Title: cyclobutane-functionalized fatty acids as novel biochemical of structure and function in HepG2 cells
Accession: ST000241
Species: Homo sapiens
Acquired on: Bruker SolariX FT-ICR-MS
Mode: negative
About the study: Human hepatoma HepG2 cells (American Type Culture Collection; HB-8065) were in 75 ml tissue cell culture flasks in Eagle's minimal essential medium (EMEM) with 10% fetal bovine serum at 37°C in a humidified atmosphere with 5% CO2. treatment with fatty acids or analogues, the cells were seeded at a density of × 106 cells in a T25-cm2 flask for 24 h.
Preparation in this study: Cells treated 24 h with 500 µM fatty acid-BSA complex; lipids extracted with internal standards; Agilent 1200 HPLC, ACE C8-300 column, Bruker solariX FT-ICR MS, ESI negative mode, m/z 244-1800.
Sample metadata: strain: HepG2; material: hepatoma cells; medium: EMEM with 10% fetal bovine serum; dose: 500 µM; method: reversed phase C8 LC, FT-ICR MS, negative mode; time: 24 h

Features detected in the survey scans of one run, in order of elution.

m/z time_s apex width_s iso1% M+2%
857.650 1058 8.8e4 12 - -
981.097 1059 9.2e4 7 - -
855.570 1060 1.4e5 11 - -
876.610 1061 7.8e4 11 - -
651.368 1062 7.2e4 7 - -
324.260 1063 1.5e5 17 - -
653.287 1065 1.0e5 6 - -
981.098 1068 9.1e4 6 - -
804.555 1071 1.3e5 13 - -
794.525 1071 9.7e4 17 - -
325.267 1072 7.9e4 4 - -
808.576 1074 1.0e5 13 - -
159.435 1075 1.4e5 13 - -
802.540 1077 1.0e5 11 - -
564.321 1080 9.0e4 12 - -
415.317 1082 1.3e5 14 - -
671.067 1098 1.4e5 61 - -
327.230 1098 1.1e5 11 - -
830.570 1103 9.7e4 12 - -
819.537 1106 1.0e5 6 - -
764.525 1108 1.1e5 7 - -
816.553 1109 1.0e5 15 - -
918.614 1110 1.1e5 13 - -
981.098 1111 9.8e4 9 - -
375.271 1113 1.6e5 15 - -
747.547 1115 8.4e4 5 - -
802.539 1116 1.2e5 50 - -
303.230 1116 6.9e4 8 - -
805.558 1119 1.1e5 19 - -
764.525 1123 1.1e5 4 - -
876.609 1124 1.2e5 9 - -
846.564 1127 1.1e5 8 - -
268.874 1129 6.2e4 12 - -
791.543 1132 1.6e5 27 - -
803.543 1132 1.3e5 12 - -
829.557 1133 1.8e5 84 - -
827.081 1134 1.3e5 53 - -
401.286 1135 1.6e5 13 - -
844.548 1135 1.2e5 6 - -
858.599 1138 8.1e4 10 - -
367.260 1142 1.1e5 16 - -
876.609 1142 9.7e4 19 - -
750.512 1145 8.3e4 9 - -
802.539 1148 1.6e5 29 - -
540.337 1148 7.9e4 9 - -
540.308 1149 1.0e5 18 - -
180.115 1151 1.2e5 27 - -
540.312 1152 1.7e5 20 - -
792.500 1152 1.3e5 8 - -
806.590 1152 8.6e4 6 - -
480.293 1154 1.2e5 19 - -
542.328 1156 1.3e5 25 - -
264.190 1156 9.5e4 130 60 -
777.528 1157 1.1e5 31 - -
803.543 1157 9.0e4 11 - -
482.309 1157 9.0e4 17 - -
160.107 1161 1.7e5 13 - -
816.554 1163 1.5e5 74 - -
792.499 1164 1.4e5 22 - -
650.715 1165 8.3e4 7 - -
188.787 1170 7.2e4 17 - -
671.067 1173 1.4e5 60 - -
507.321 1173 9.0e4 12 - -
981.099 1177 1.3e5 6 - -
764.525 1184 1.5e5 28 - -
511.465 1187 1.0e5 7 - -
827.082 1189 1.4e5 35 - -
831.636 1192 8.8e4 8 - -
650.874 1194 7.7e4 8 - -
494.318 1194 1.2e5 6 - -
847.566 1196 1.2e5 13 - -
792.500 1197 1.0e5 13 - -
821.553 1201 1.3e5 20 - -
829.556 1202 1.4e5 25 - -
806.551 1203 1.7e5 59 - -
858.655 1204 1.0e5 11 - -
268.874 1204 8.7e4 134 - -
465.298 1205 1.6e5 13 - -
845.550 1208 9.9e4 13 - -
803.607 1209 1.0e5 16 - -
804.576 1209 8.2e4 12 - -
806.590 1210 1.1e5 13 - -
858.600 1210 9.4e4 7 - -
779.544 1211 7.6e4 4 - -
802.539 1212 1.4e5 46 - -
777.529 1218 6.8e4 6 - -
827.082 1219 1.3e5 87 - -
791.544 1220 1.6e5 31 - -
857.651 1220 1.4e5 147 - -
858.600 1220 9.8e4 8 - -
806.552 1222 1.5e5 7 - -
831.636 1222 9.4e4 21 - -
403.302 1224 1.2e5 11 - -
671.067 1225 1.3e5 38 - -
478.279 1231 1.0e5 21 - -
816.554 1245 1.3e5 18 - -
671.067 1245 1.3e5 19 - -
802.539 1245 1.1e5 13 - -
874.555 1248 8.2e4 9 - -
794.526 1250 1.3e5 9 - -
